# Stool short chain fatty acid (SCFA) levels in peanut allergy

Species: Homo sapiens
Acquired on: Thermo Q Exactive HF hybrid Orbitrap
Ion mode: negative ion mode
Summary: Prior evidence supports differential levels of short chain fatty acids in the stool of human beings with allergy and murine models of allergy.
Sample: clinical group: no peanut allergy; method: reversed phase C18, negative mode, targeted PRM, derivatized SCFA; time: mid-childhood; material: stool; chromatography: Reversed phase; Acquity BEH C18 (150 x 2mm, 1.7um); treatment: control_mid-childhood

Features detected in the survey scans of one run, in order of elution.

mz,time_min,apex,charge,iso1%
261.9194,10.39,5.2e3,-,-
200.1286,10.39,5.2e3,-,-
460.0863,10.39,1.0e4,-,-
361.1658,10.39,7.9e3,-,-
263.9164,10.39,5.2e3,-,-
288.9004,10.39,4.7e3,-,-
172.8294,10.40,6.1e3,-,-
369.1273,10.40,5.2e3,-,-
336.8559,10.40,4.8e3,-,-
322.9042,10.40,4.8e3,-,-
215.0920,10.40,4.8e3,-,-
175.8864,10.40,4.6e3,-,-
215.0509,10.40,1.8e4,-,-
174.9961,10.40,1.2e4,-,-
287.2230,10.40,8.4e3,-,-
185.0060,10.40,6.8e3,-,-
381.1145,10.40,6.3e3,-,-
255.1600,10.40,5.7e3,-,-
387.1145,10.40,4.9e3,-,-
434.1314,10.41,1.6e4,-,-
267.1438,10.41,1.5e4,-,-
339.1812,10.41,7.7e3,-,-
181.0157,10.41,6.8e3,-,-
417.1121,10.41,6.1e3,-,-
377.2730,10.41,5.8e3,-,-
255.1060,10.41,5.6e3,-,-
241.1054,10.41,5.4e3,-,-
425.0962,10.41,5.0e3,-,-
311.8336,10.41,4.9e3,-,-
463.1382,10.41,5.4e3,-,-
234.1578,10.41,5.1e3,-,-
397.0782,10.41,1.4e4,-,-
188.9069,10.41,5.8e3,-,-
227.1285,10.41,5.0e3,-,-
430.8608,10.41,4.7e3,-,-
156.9243,10.42,6.6e3,-,-
218.9338,10.42,5.6e3,-,-
341.1604,10.42,5.0e3,-,-
390.9016,10.42,4.7e3,-,-
404.8432,10.42,4.7e3,-,-
